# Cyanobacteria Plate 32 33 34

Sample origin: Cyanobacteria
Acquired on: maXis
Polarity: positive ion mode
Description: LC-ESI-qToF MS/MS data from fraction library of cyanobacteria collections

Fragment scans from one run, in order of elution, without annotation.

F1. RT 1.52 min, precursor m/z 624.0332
   mass/charge              I
       226.979              4
       247.928              4
       274.937              4
       311.957              4
       351.952              4
       393.971              7
       413.979              6
       415.972              4
       455.988              4
       475.995              4
       477.986              6
       540.007             12
       558.016              5
       622.028            100

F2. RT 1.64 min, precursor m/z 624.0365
   mass/charge              I
       245.938              5
       333.951              5
       393.972              8
       413.976             13
       416.961              5
       435.991              5
       455.992              6
       457.979              6
       475.998              8
       477.989              9
       540.006             20
       558.024              5
       602.022              6
       622.028            100

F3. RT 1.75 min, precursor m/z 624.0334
   mass/charge              I
       247.940              4
       287.949              4
       289.945              5
       331.955              7
       354.951              5
       393.973              5
       413.976              7
       415.970              6
       455.988              6
       475.994              5
       477.987              8
       540.009             10
       558.013              5
       622.031            100

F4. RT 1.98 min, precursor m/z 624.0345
   mass/charge              I
       212.913              3
       269.938              3
       329.954              6
       351.966              3
       353.955              3
       373.993              4
       393.969              5
       413.974              3
       455.980              6
       475.996              4
       477.978              4
       540.002             10
       558.014              6
       622.029            100

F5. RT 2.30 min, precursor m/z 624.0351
   mass/charge              I
       287.949              4
       329.955              4
       353.958              4
       413.978              6
       414.949              4
       415.965              7
       457.979              4
       475.993              4
       477.992              8
       540.002             14
       541.005              4
       558.015              4
       622.029            100
       624.030              3

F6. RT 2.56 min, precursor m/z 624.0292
   mass/charge              I
       269.938              4
       331.958              5
       353.953              4
       373.958              4
       395.960              4
       413.975              6
       415.961              4
       455.986              5
       475.991             11
       477.991              7
       540.008             12
       558.014              8
       622.029            100
       624.031              4

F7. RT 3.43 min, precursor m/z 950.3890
   mass/charge              I
       172.111             51
       278.095             36
       285.106             98
       295.123             24
       302.131             84
       303.134             20
       392.174             71
       393.174             23
       513.216            100
       514.216             20
       904.376             29
       932.377             69
       933.376             58
       950.386             18

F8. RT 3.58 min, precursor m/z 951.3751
   mass/charge              I
       172.114             28
       279.080             52
       285.106             80
       302.131             94
       393.158             63
       394.157             27
       495.204             28
       513.215            100
       514.221             40
       905.373             25
       933.364             96
       934.369             55
       935.362             24
       951.372             60

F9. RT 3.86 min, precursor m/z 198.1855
   mass/charge              I
        95.084             12
       119.086              9
       133.104              5
       135.115              8
       161.133             15
       162.136              9
       179.142             18
       198.185            100

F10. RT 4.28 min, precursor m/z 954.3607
   mass/charge              I
       393.187              5
       414.154             13
       415.168              6
       486.165              5
       535.196             12
       536.197             12
       743.272              7
       839.349             11
       867.328              7
       952.345             14
       954.359            100

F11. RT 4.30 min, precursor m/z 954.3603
   mass/charge              I
       392.174              4
       414.160             13
       415.159              8
       485.664             10
       514.217              6
       535.203              4
       536.205              4
       743.281              4
       822.325              5
       839.338              4
       855.360              4
       932.379              5
       952.346              7
       954.359            100

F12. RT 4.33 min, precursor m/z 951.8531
   mass/charge              I
       172.108             48
       285.106             70
       302.131             36
       392.176            100
       414.157             84
       435.654             49
       485.669             56
       513.216             33
       535.199             87
       536.195             37
       743.267             77
       822.332             42
       932.377             68
       933.371             49

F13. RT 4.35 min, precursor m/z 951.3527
   mass/charge              I
       392.174             38
       485.667            100
       486.168             29
       486.671             57
       822.328             21
       904.377             35
       932.378             99
       933.385             54
       951.351             30

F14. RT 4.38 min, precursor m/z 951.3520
   mass/charge              I
       392.173             72
       393.184             35
       485.667             74
       486.163             89
       486.669             35
       513.224             40
       514.222             36
       821.310             26
       932.374            100
       933.377             74

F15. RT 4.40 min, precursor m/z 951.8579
   mass/charge              I
       172.112             24
       285.104             43
       302.129             24
       392.183             21
       414.155             94
       415.158             26
       485.669            100
       513.214             23
       535.195             67
       743.269             30
       904.390             22
       905.374             30
       932.388             60
       933.386             35

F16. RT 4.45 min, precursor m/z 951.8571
   mass/charge              I
       392.179            100
       485.662             49
       486.166             93
       932.380             73
       933.382             65
       934.388             52

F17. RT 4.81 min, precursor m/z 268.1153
   mass/charge              I
       109.099              8
       113.096              6
       135.119              9
       141.127             43
       155.106            100
       156.110             20
       172.095              9
       195.144             11
       205.191              8
       223.208             51
       224.207             15
       251.199             15
       268.119             10

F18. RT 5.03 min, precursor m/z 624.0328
   mass/charge              I
       351.963              3
       415.963              3
       477.990              3
       540.004             14
       622.027            100
       624.034              4

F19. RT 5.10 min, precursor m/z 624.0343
   mass/charge              I
       269.937              7
       289.942              6
       331.953              7
       333.950              7
       351.959              5
       391.973              5
       393.968              5
       413.986              6
       475.998              4
       477.990              6
       540.004             16
       558.014              9
       622.030            100
       624.035             12

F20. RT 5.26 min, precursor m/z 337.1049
   mass/charge              I
       206.115             12
       335.224              4
       337.105            100

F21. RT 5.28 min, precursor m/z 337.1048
   mass/charge              I
       147.080              5
       206.114             15
       319.242              7
       337.104            100

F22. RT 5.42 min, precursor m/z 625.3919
   mass/charge              I
       125.995              5
       127.034              7
       309.955              8
       352.988              5
       477.989              4
       540.008              9
       558.011              5
       622.026             44
       622.447              6
       623.037              8
       625.391            100

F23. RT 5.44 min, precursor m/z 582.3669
   mass/charge              I
       313.176             13
       337.100             23
       567.416             11
       582.370            100

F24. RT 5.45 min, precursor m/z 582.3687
   mass/charge              I
       337.101             12
       566.424             15
       582.372            100

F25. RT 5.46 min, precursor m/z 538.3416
   mass/charge              I
       227.131             19
       287.156             14
       538.341            100

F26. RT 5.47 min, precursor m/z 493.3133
   mass/charge              I
       155.068              5
       493.313            100

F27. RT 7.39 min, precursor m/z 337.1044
   mass/charge              I
       133.102              6
       149.139              5
       301.287              6
       319.299              9
       337.105            100

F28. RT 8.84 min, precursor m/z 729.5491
   mass/charge              I
       137.094              2
       143.145              1
       727.332              1
       729.547            100

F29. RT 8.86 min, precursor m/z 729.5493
   mass/charge              I
       143.144              1
       222.152              1
       273.184              1
       516.407              1
       729.550            100

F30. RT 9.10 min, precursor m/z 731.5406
   mass/charge              I
       147.082              3
       156.137             14
       200.164            100
       201.167             16
       231.170              6
       714.512             23
       715.520             12
       716.513              5
       729.550             30
       731.542             34
